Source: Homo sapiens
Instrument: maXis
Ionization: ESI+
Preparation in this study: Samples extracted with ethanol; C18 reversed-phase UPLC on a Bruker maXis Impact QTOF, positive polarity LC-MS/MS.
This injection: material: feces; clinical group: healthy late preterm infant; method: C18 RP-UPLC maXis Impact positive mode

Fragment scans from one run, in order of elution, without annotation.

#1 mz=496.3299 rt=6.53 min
(496.3310 0.19); (478.3184 0.03); (313.2682 0.06); (258.1044 0.03); (185.0719 0.07); (184.0696 1.00); (124.9969 0.07); (104.1052 0.23); (86.0950 0.04)

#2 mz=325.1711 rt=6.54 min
(215.0178 0.04); (213.0474 0.04); (197.0096 0.03); (178.9999 0.03); (156.9865 1.00); (155.0052 0.04); (149.0585 0.04); (138.9760 0.66); (136.9970 0.17); (117.0675 0.04); (110.9820 0.28); (105.0324 0.03); (98.9825 0.53); (93.0686 0.03)

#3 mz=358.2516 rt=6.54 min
(329.1886 0.06); (311.1859 0.05); (169.0978 0.05); (164.0727 0.06); (163.0718 1.00); (149.0576 0.06); (148.0586 0.40); (135.1127 0.08); (130.0472 0.45); (111.1162 0.05); (109.0980 0.07); (106.0341 0.05); (105.0318 0.68); (102.0531 0.08); (84.0430 0.15); (81.0676 0.05)

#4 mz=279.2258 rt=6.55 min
(279.2283 0.04); (197.0090 0.05); (173.1293 0.09); (161.1286 0.06); (159.1134 0.07); (149.1290 0.11); (149.0920 0.07); (147.1139 0.05); (145.0973 0.12); (137.1293 0.09); (135.1127 0.13); (133.0969 0.05); (131.0817 0.16); (123.1135 0.17); (121.0987 0.14); (119.0833 0.10); (117.0670 0.04); (109.0984 0.30); (107.0825 0.14); (105.0680 0.10); (105.0461 0.05); (95.0833 1.00); (93.0675 0.21); (91.0529 0.07); (82.0718 0.06); (81.0684 0.94); (79.0528 0.17); (67.0534 0.34)

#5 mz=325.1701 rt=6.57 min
(323.1808 0.05); (215.0174 0.15); (213.0477 0.11); (197.0073 0.11); (185.1292 0.05); (178.9978 0.06); (169.0995 0.07); (163.0700 0.06); (156.9867 1.00); (155.0070 0.06); (147.1116 0.05); (145.0967 0.05); (143.0827 0.07); (138.9758 0.55); (136.9975 0.16); (133.0996 0.08); (129.0671 0.04); (123.0780 0.04); (119.0821 0.09); (116.9926 0.05); (110.9800 0.11); (109.0984 0.06); (107.0832 0.08); (105.0315 0.11); (98.9819 0.57); (95.0837 0.07); (93.0689 0.07); (79.0548 0.05)

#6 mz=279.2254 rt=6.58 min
(177.1248 0.04); (173.1279 0.10); (159.1136 0.08); (149.1291 0.11); (149.0927 0.05); (147.1121 0.05); (145.0979 0.08); (137.1298 0.06); (135.1133 0.19); (133.0980 0.08); (131.0825 0.18); (123.1137 0.13); (121.0985 0.14); (119.0824 0.07); (117.0661 0.05); (109.0985 0.28); (107.0830 0.21); (105.0683 0.08); (105.0412 0.05); (96.0876 0.05); (95.0833 1.00); (93.0677 0.19); (91.0523 0.09); (83.0833 0.06); (82.0722 0.05); (81.0685 0.84); (79.0528 0.19); (67.0532 0.28)

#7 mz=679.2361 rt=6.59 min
(677.3198 0.08); (660.3160 0.03); (659.3102 0.08); (366.1308 0.15); (365.1276 0.65); (353.1913 0.13); (338.1009 0.21); (337.0973 1.00); (335.1826 0.16); (333.1956 0.03)

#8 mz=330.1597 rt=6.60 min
(313.0915 0.04); (283.1136 0.05); (265.1045 0.03); (255.0463 0.03); (217.0699 0.03); (215.0169 0.27); (199.0589 0.04); (197.0075 0.19); (178.9988 0.09); (163.0736 0.06); (160.9866 0.05); (150.0603 0.04); (149.0562 1.00); (133.0986 0.03); (107.0841 0.04); (106.0339 0.04); (105.0314 0.65); (95.0850 0.04); (95.0451 0.03); (81.0669 0.04); (77.0363 0.03)

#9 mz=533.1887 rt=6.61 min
(522.1371 0.04); (521.1364 0.12); (507.1198 0.03); (505.1336 0.07); (504.1288 0.30); (503.1259 0.94); (399.1031 0.10); (363.1228 0.08); (362.1194 0.69); (359.0726 0.04); (215.0173 0.13); (197.0072 0.08); (178.9961 0.05); (164.0746 0.08); (163.0716 0.77); (106.0340 0.08); (105.0309 1.00)

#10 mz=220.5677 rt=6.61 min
(217.0715 0.07); (216.0200 0.10); (215.0177 1.00); (197.0079 0.57); (196.9821 0.06); (183.9986 0.05); (178.9983 0.34); (168.9890 0.12); (160.9879 0.09); (150.9800 0.08); (105.0317 0.65); (95.0477 0.15); (77.0358 0.09)

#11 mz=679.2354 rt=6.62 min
(366.1314 0.16); (365.1274 0.63); (353.1908 0.05); (338.1001 0.19); (337.0965 1.00); (335.1822 0.05); (334.1991 0.07); (333.1962 0.08)

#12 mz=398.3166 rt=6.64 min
(398.3149 0.85); (339.2461 0.16); (237.2139 0.05); (215.0185 0.07); (163.0702 0.04); (153.1257 0.03); (149.1274 0.04); (149.0549 0.03); (144.0991 0.18); (135.1139 0.04); (121.0986 0.06); (109.0992 0.04); (105.0313 0.06); (95.0830 0.04); (93.0660 0.04); (85.0265 1.00)

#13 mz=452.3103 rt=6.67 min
(318.1915 0.03); (317.1886 0.19); (261.1275 0.06); (255.1527 0.13); (217.1015 0.14); (173.0768 0.16); (164.1325 0.04); (163.1289 0.39); (157.0816 0.20); (156.0694 0.10); (155.0666 1.00); (145.1182 0.20); (111.0413 0.11); (107.0675 0.07); (101.0930 0.06); (89.0575 0.18)

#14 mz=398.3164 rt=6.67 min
(398.3165 1.00); (379.2997 0.04); (340.2470 0.04); (339.2454 0.15); (255.1507 0.03); (237.2175 0.07); (237.1188 0.03); (219.2041 0.04); (215.0184 0.03); (163.1442 0.03); (157.0467 0.04); (149.1288 0.04); (149.0555 0.07); (144.0980 0.22); (135.1154 0.06); (121.0966 0.06); (109.0985 0.04); (105.0296 0.04); (97.0984 0.05); (95.0826 0.05); (86.0307 0.04); (85.0265 0.93); (83.0817 0.04); (81.0701 0.03)

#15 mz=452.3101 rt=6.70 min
(331.1472 0.04); (318.1904 0.05); (317.1867 0.23); (295.0627 0.08); (273.1672 0.04); (261.1267 0.07); (256.1555 0.03); (255.1518 0.13); (217.1009 0.19); (173.0762 0.15); (164.1306 0.03); (163.1291 0.40); (157.0821 0.24); (156.0690 0.06); (155.0662 1.00); (149.0567 0.08); (146.1218 0.04); (145.1187 0.28); (139.0703 0.03); (127.0740 0.03); (111.0413 0.11); (107.0676 0.05); (105.0313 0.07); (101.0934 0.11); (89.0574 0.22); (83.0486 0.03)

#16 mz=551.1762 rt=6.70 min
(193.0807 0.07); (163.0711 0.03); (150.0591 0.10); (149.0559 1.00); (105.0308 0.11)

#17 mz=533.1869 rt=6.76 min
(522.1369 0.10); (521.1344 0.31); (505.1322 0.05); (504.1276 0.25); (503.1244 0.80); (400.1041 0.12); (399.1008 0.49); (382.0944 0.03); (381.0905 0.14); (363.1217 0.11); (362.1178 0.76); (359.0690 0.03); (341.0611 0.04); (319.0401 0.03); (313.0871 0.03); (301.1011 0.27); (295.0775 0.03); (240.0849 0.04); (215.0169 0.13); (209.0594 0.03); (197.0066 0.08); (178.9970 0.05); (164.0745 0.11); (163.0710 1.00); (149.0557 0.07); (106.0343 0.07); (105.0307 0.92)

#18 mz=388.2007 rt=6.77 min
(164.0762 0.13); (163.0700 1.00); (135.1130 0.04); (133.0943 0.04); (106.0323 0.03); (105.0303 0.61); (85.0265 0.06)

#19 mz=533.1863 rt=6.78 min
(522.1360 0.08); (521.1336 0.26); (505.1309 0.05); (504.1270 0.25); (503.1239 0.76); (400.1038 0.12); (399.1003 0.49); (382.0931 0.03); (381.0897 0.14); (363.1209 0.10); (362.1179 0.73); (359.0697 0.03); (319.0397 0.04); (313.0861 0.03); (301.1012 0.28); (240.0847 0.04); (215.0164 0.13); (197.0063 0.09); (178.9958 0.05); (164.0741 0.12); (163.0708 1.00); (149.0553 0.09); (106.0338 0.07); (105.0304 0.89)

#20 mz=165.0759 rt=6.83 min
(106.0347 0.15); (105.0319 1.00); (96.0501 0.03); (95.0464 0.31); (77.0366 0.24)

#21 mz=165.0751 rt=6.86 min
(106.0377 0.10); (105.0309 1.00); (95.0457 0.33); (77.0361 0.25)

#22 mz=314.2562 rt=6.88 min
(150.0566 0.11); (149.0537 1.00); (106.0326 0.04); (105.0292 0.40); (104.0662 0.08); (87.0413 0.09); (86.0567 0.37)

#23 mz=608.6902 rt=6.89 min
(606.4048 0.09); (605.3961 0.17); (495.2389 0.22); (452.2161 0.10); (451.2131 0.36); (407.1873 0.27); (363.1643 0.09); (291.2192 0.31); (248.1987 0.11); (247.1954 0.53); (221.1287 0.18); (210.1076 0.09); (188.0957 0.14); (177.1054 0.55); (166.0838 0.22); (165.0844 0.20); (155.0933 0.09); (149.0900 0.08); (147.0745 0.15); (146.0889 0.12); (144.0713 0.33); (133.0804 1.00); (124.0763 0.19); (121.0597 0.43); (102.0636 0.23); (89.0560 0.62); (85.0978 0.09); (73.0258 0.09)

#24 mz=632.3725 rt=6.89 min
(539.2643 0.08); (495.2358 0.14); (451.2110 0.21); (407.1872 0.21); (363.1636 0.09); (355.2012 0.09); (337.1919 0.18); (337.0915 0.07); (291.2196 0.23); (248.1985 0.08); (247.1949 0.46); (221.1282 0.10); (188.0969 0.08); (177.1054 0.41); (166.0848 0.13); (165.0834 0.19); (155.0941 0.07); (147.0744 0.18); (146.0877 0.12); (144.0717 0.19); (133.0806 1.00); (124.0759 0.21); (121.0598 0.37); (102.0634 0.19); (89.0561 0.67); (87.0411 0.14); (85.0981 0.10); (80.0516 0.11)

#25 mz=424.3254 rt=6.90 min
(424.3250 1.00); (419.1555 0.03); (355.2036 0.08); (338.1956 0.04); (337.1895 0.22); (319.1804 0.08); (263.2243 0.05); (180.9816 0.17); (165.0820 0.04); (163.0678 0.04); (162.9713 0.04); (161.1277 0.06); (152.9895 0.07); (149.1230 0.03); (149.0902 0.03); (145.0974 0.04); (144.0963 0.15); (135.0752 0.04); (133.0938 0.04); (123.1094 0.05); (121.0957 0.05); (119.0809 0.03); (109.0969 0.04); (105.0279 0.06); (95.0823 0.06); (89.0556 0.05); (85.0245 0.66)

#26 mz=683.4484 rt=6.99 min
(681.9268 0.11); (681.4237 0.34); (680.9213 0.70); (680.4197 0.93); (495.2694 0.15); (451.2424 0.20); (407.2148 0.16); (292.2431 0.08); (291.2397 0.40); (248.2157 0.11); (247.2120 0.65); (221.1447 0.12); (188.1089 0.09); (177.1167 0.43); (166.0955 0.19); (165.0958 0.20); (155.1041 0.09); (149.0997 0.09); (147.0841 0.17); (146.0978 0.10); (144.0810 0.23); (133.0895 1.00); (124.0840 0.19); (121.0677 0.35); (102.0703 0.19); (89.0621 0.60); (87.0465 0.12); (85.1038 0.10)

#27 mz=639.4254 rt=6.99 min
(637.8956 0.10); (637.3936 0.34); (636.8942 0.67); (636.3923 1.00); (495.2708 0.12); (451.2416 0.15); (407.2151 0.16); (292.2425 0.08); (291.2392 0.34); (248.2158 0.12); (247.2121 0.57); (221.1445 0.09); (188.1080 0.07); (177.1169 0.39); (166.0949 0.15); (165.0951 0.18); (155.1038 0.09); (149.0994 0.09); (147.0840 0.14); (146.0979 0.08); (144.0807 0.17); (133.0895 0.86); (124.0841 0.20); (121.0677 0.36); (102.0702 0.16); (89.0620 0.47); (87.0463 0.10); (85.1035 0.11)

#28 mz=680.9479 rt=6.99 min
(495.2686 0.12); (451.2411 0.19); (407.2134 0.16); (365.1449 0.12); (292.2440 0.09); (291.2394 0.46); (248.2153 0.12); (247.2122 0.63); (221.1445 0.12); (210.1238 0.07); (188.1087 0.11); (177.1171 0.46); (175.1013 0.08); (166.0954 0.20); (165.0953 0.21); (155.1039 0.11); (149.1003 0.11); (147.0842 0.16); (146.0977 0.08); (144.0808 0.24); (133.0894 1.00); (131.0735 0.08); (124.0839 0.13); (121.0677 0.30); (102.0702 0.11); (89.0620 0.56); (87.0465 0.11); (85.1033 0.08)

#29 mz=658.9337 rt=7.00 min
(495.2684 0.15); (451.2426 0.20); (407.2146 0.18); (363.1866 0.07); (292.2432 0.09); (291.2393 0.48); (248.2156 0.11); (247.2123 0.67); (221.1440 0.13); (210.1226 0.07); (188.1081 0.10); (177.1173 0.45); (166.0953 0.18); (165.0953 0.21); (163.1165 0.07); (155.1041 0.08); (149.1000 0.10); (147.0847 0.18); (146.0977 0.07); (144.0810 0.24); (133.0894 1.00); (131.0737 0.08); (124.0844 0.16); (121.0678 0.35); (102.0705 0.14); (89.0619 0.53); (87.0464 0.12); (85.1035 0.08)

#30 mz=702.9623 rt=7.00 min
(539.2992 0.07); (495.2687 0.15); (451.2440 0.16); (407.2148 0.15); (363.1872 0.08); (292.2426 0.09); (291.2397 0.46); (248.2159 0.09); (247.2121 0.65); (221.1445 0.13); (188.1081 0.10); (177.1167 0.46); (166.0954 0.21); (165.0958 0.20); (163.1160 0.07); (155.1036 0.09); (149.0998 0.14); (147.0843 0.16); (146.0980 0.08); (144.0807 0.26); (133.0893 1.00); (131.0736 0.07); (124.0841 0.16); (121.0677 0.27); (102.0713 0.10); (89.0623 0.52); (87.0470 0.10); (85.1036 0.09)

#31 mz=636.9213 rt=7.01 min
(495.2695 0.17); (451.2425 0.25); (407.2146 0.19); (292.2445 0.10); (291.2394 0.43); (248.2158 0.11); (247.2121 0.68); (221.1438 0.13); (188.1089 0.12); (177.1170 0.48); (166.0953 0.17); (165.0955 0.22); (163.1158 0.08); (155.1036 0.10); (149.1007 0.15); (147.0844 0.21); (146.0984 0.09); (144.0808 0.21); (135.0851 0.08); (133.0897 1.00); (131.0737 0.09); (124.0841 0.16); (121.0675 0.48); (102.0708 0.16); (89.0622 0.61); (87.0472 0.12); (85.1035 0.11); (80.0571 0.07)

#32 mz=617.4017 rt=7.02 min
(615.8815 0.10); (615.3822 0.32); (614.8806 0.70); (614.3789 1.00); (558.0330 0.09); (540.0209 0.18); (495.2693 0.12); (478.0036 0.08); (451.2421 0.14); (407.2146 0.15); (291.2396 0.24); (248.2148 0.07); (247.2126 0.47); (221.1450 0.08); (177.1174 0.34); (166.0951 0.15); (165.0955 0.17); (155.1030 0.07); (149.0999 0.07); (147.0847 0.13); (144.0811 0.17); (133.0893 0.73); (124.0844 0.13); (121.0681 0.37); (102.0703 0.13); (89.0622 0.43); (87.0469 0.08); (85.1037 0.10)

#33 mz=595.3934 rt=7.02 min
(593.8674 0.08); (593.3677 0.35); (592.8663 0.69); (592.3643 1.00); (495.2700 0.11); (452.2459 0.06); (451.2412 0.17); (407.2159 0.16); (291.2394 0.23); (248.2163 0.08); (247.2121 0.45); (221.1462 0.06); (188.1088 0.05); (177.1171 0.27); (166.0950 0.12); (165.0953 0.15); (155.1044 0.06); (149.1004 0.08); (147.0844 0.15); (144.0810 0.16); (135.0836 0.05); (133.0894 0.65); (124.0842 0.11); (121.0678 0.31); (102.0708 0.12); (89.0622 0.36); (87.0465 0.07); (85.1037 0.08)

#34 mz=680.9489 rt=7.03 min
(495.2715 0.16); (451.2406 0.26); (407.2149 0.19); (366.1522 0.10); (365.1454 0.49); (337.1151 0.24); (292.2445 0.09); (291.2397 0.54); (248.2165 0.10); (247.2123 0.62); (221.1458 0.17); (188.1091 0.12); (177.1171 0.61); (175.1003 0.08); (166.0951 0.26); (165.0954 0.23); (155.1030 0.09); (149.0984 0.16); (147.0844 0.22); (144.0809 0.29); (133.0893 1.00); (131.0738 0.10); (124.0843 0.18); (121.0679 0.31); (102.0701 0.12); (89.0624 0.59); (87.0468 0.14); (85.1035 0.11)

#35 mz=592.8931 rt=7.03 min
(495.2709 0.18); (452.2451 0.07); (451.2417 0.24); (407.2138 0.23); (363.1885 0.11); (292.2422 0.10); (291.2393 0.41); (248.2155 0.12); (247.2125 0.76); (221.1446 0.12); (209.1221 0.09); (188.1080 0.09); (177.1169 0.53); (166.0953 0.25); (165.0956 0.25); (163.1159 0.08); (149.0993 0.13); (147.0847 0.24); (144.0808 0.27); (135.0849 0.08); (133.0895 1.00); (124.0839 0.17); (121.0677 0.53); (102.0707 0.11); (89.0622 0.71); (87.0460 0.08); (85.1036 0.14); (71.0879 0.08)

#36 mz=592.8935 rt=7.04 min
(495.2680 0.18); (451.2428 0.29); (407.2162 0.25); (363.1841 0.10); (292.2421 0.09); (291.2393 0.39); (248.2160 0.12); (247.2122 0.79); (221.1438 0.12); (188.1082 0.11); (177.1167 0.50); (166.0947 0.22); (165.0950 0.25); (163.1166 0.09); (155.1031 0.07); (149.0997 0.18); (147.0846 0.21); (144.0808 0.25); (135.0845 0.10); (133.0894 1.00); (131.0741 0.07); (124.0842 0.12); (121.0680 0.53); (102.0709 0.17); (89.0623 0.70); (87.0466 0.12); (85.1032 0.15); (73.0310 0.08)

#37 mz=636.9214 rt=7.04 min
(495.2689 0.18); (451.2405 0.24); (407.2166 0.19); (338.1175 0.08); (337.1118 0.17); (292.2429 0.09); (291.2401 0.46); (248.2163 0.13); (247.2117 0.64); (221.1442 0.14); (209.1221 0.08); (188.1089 0.13); (177.1171 0.52); (166.0956 0.23); (165.0949 0.19); (155.1028 0.09); (149.0999 0.17); (147.0834 0.22); (144.0809 0.28); (135.0840 0.09); (133.0892 1.00); (131.0739 0.11); (124.0844 0.12); (121.0673 0.42); (102.0704 0.11); (89.0622 0.69); (87.0462 0.15); (85.1035 0.08)

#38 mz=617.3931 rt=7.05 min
(617.3875 1.00); (615.3798 0.07); (615.0478 0.02); (614.8796 0.13); (614.7095 0.02); (614.3770 0.19); (558.0305 0.04); (540.0195 0.11); (495.2694 0.03); (477.9995 0.04); (476.0068 0.02); (451.2426 0.04); (407.2132 0.04); (319.2333 0.03); (291.2390 0.05); (247.2122 0.09); (177.1165 0.08); (166.0950 0.04); (165.0955 0.03); (149.1004 0.03); (147.0845 0.03); (144.0809 0.04); (135.0833 0.02); (133.0895 0.12); (124.0843 0.02); (121.0676 0.06); (102.0705 0.02); (89.0618 0.07)

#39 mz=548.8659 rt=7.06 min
(495.2714 0.19); (451.2431 0.26); (407.2124 0.26); (337.1125 0.19); (292.2429 0.11); (291.2406 0.37); (248.2164 0.11); (247.2115 0.72); (221.1445 0.14); (177.1163 0.47); (166.0962 0.19); (165.0960 0.24); (163.1168 0.12); (163.0798 0.34); (155.1033 0.13); (149.0995 0.15); (149.0628 0.37); (147.0841 0.24); (144.0811 0.16); (133.0890 1.00); (124.0837 0.17); (121.0676 0.70); (105.0380 0.12); (102.0706 0.13); (89.0625 0.66); (85.1037 0.19)

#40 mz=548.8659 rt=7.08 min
(546.3806 0.10); (495.2690 0.16); (451.2403 0.32); (407.2149 0.29); (363.1879 0.11); (338.1186 0.11); (337.1126 0.34); (291.2397 0.26); (248.2132 0.15); (247.2124 0.65); (221.1441 0.13); (177.1165 0.48); (166.0958 0.18); (165.0957 0.23); (163.1168 0.11); (163.0806 0.23); (149.1008 0.19); (149.0635 0.28); (147.0843 0.20); (144.0800 0.30); (135.0829 0.15); (133.0895 1.00); (121.0679 0.74); (105.0363 0.17); (102.0700 0.21); (89.0627 0.79); (87.0456 0.09); (80.0565 0.09)

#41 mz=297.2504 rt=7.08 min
(251.2433 0.19); (215.0309 0.04); (184.1475 0.11); (183.1428 1.00); (170.1671 0.04); (169.1627 0.32); (169.1285 0.13); (153.1298 0.04); (151.1507 0.06); (149.1354 0.03); (141.1310 0.04); (135.1194 0.09); (121.1045 0.07); (113.0631 0.03); (109.1040 0.24); (107.0881 0.07); (95.0881 0.29); (93.0723 0.05); (91.0571 0.03); (83.0886 0.03); (81.0727 0.18); (79.0551 0.05)

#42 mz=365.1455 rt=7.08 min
(365.1461 1.00); (179.0081 0.05); (105.0369 0.10); (89.0627 0.07)

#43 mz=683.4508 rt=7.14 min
(683.4532 1.00); (681.4431 0.02); (680.9174 0.02); (680.4244 0.02); (495.2705 0.01); (451.2412 0.02); (407.2149 0.02); (385.1903 0.01); (367.1529 0.01); (366.1508 0.08); (365.1458 0.07); (338.1167 0.04); (337.1157 0.03); (305.2552 0.02); (291.2419 0.01); (261.2285 0.02); (221.1450 0.01); (177.1167 0.04); (166.0951 0.01); (165.0960 0.02); (149.1004 0.01); (147.0833 0.01); (144.0812 0.02); (135.0858 0.01); (133.0892 0.06); (121.0684 0.02); (89.0626 0.04); (87.0466 0.01)

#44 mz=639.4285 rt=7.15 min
(639.4287 1.00); (637.4042 0.02); (636.3896 0.02); (407.2156 0.01); (376.2593 0.04); (375.2548 0.19); (358.2469 0.07); (357.2443 0.36); (354.2161 0.01); (341.2237 0.02); (340.2357 0.03); (339.2323 0.17); (338.1200 0.02); (337.1174 0.05); (321.2188 0.02); (305.2576 0.01); (261.2319 0.03); (247.2138 0.01); (177.1192 0.03); (166.0951 0.02); (165.0972 0.01); (163.0810 0.01); (147.0858 0.01); (144.0821 0.02); (135.0865 0.01); (133.0910 0.07); (121.0689 0.02); (89.0628 0.04)

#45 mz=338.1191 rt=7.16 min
(338.1180 0.61); (321.2236 1.00); (321.1877 0.16); (304.1959 0.15); (303.1985 0.17); (301.1786 0.13); (121.1046 0.14); (109.1063 0.18); (105.0395 0.19); (86.0640 0.33)

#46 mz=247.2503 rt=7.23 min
(247.2489 0.26); (191.1837 0.14); (177.1692 0.09); (163.1520 0.18); (149.1366 0.28); (136.1266 0.05); (135.1215 0.55); (123.1206 0.10); (122.1110 0.06); (121.1052 0.49); (119.0901 0.05); (110.1088 0.06); (109.1048 0.18); (107.0899 0.52); (106.0513 0.04); (105.0734 0.09); (105.0489 0.11); (95.0885 0.35); (95.0537 0.13); (93.0733 1.00); (91.0568 0.22); (83.0874 0.06); (81.0725 0.19); (79.0578 0.45); (77.0432 0.05); (67.0575 0.12)

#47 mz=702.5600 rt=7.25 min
(702.5592 0.42); (699.4364 0.05); (686.5375 0.08); (685.5330 0.25); (503.3244 0.12); (365.1479 0.12); (357.2464 0.03); (315.3000 0.08); (271.2735 0.06); (271.0906 0.03); (265.1762 0.05); (221.1459 0.14); (178.1224 0.05); (177.1178 0.50); (175.1027 0.04); (169.0205 0.04); (134.0942 0.04); (133.0902 1.00); (131.0743 0.04); (127.1521 0.08); (125.1350 0.05); (117.0935 0.05); (113.1366 0.09); (111.1204 0.06); (99.1205 0.04); (89.0629 0.56); (87.0466 0.06); (85.1033 0.08)

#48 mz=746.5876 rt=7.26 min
(746.5873 0.68); (743.4738 0.04); (730.5652 0.10); (729.5618 0.29); (547.3504 0.07); (353.2291 0.04); (315.2990 0.07); (309.1994 0.04); (283.1843 0.05); (271.2720 0.06); (265.1764 0.05); (227.2439 0.04); (221.1465 0.17); (183.2166 0.06); (178.1215 0.05); (177.1181 0.57); (175.1020 0.08); (161.1230 0.04); (133.0906 1.00); (131.0739 0.07); (127.1522 0.11); (117.0945 0.06); (113.1362 0.09); (99.1212 0.05); (89.0627 0.40); (87.0472 0.06); (85.1046 0.14); (71.0885 0.07)

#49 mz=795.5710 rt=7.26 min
(795.5725 1.00); (793.9948 0.01); (793.5414 0.01); (793.5034 0.01); (792.9955 0.01); (792.6218 0.01); (792.4941 0.01); (493.2589 0.01); (177.1187 0.01); (133.0905 0.01); (89.0631 0.01)

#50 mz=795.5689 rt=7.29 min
(795.5692 1.00); (792.6233 0.01); (133.0908 0.01); (89.0629 0.01)

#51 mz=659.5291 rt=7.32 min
(659.5303 0.11); (642.5007 0.09); (641.4996 0.23); (460.2941 0.03); (459.2910 0.10); (315.2968 0.08); (271.2682 0.06); (265.1711 0.05); (227.2430 0.06); (221.1432 0.10); (183.2137 0.06); (178.1198 0.05); (177.1163 0.50); (175.1017 0.04); (134.0935 0.04); (133.0888 1.00); (131.0736 0.03); (127.1502 0.06); (117.0935 0.05); (113.1347 0.08); (99.1200 0.05); (89.0624 0.38); (87.0458 0.04); (85.1034 0.11); (71.0881 0.05)
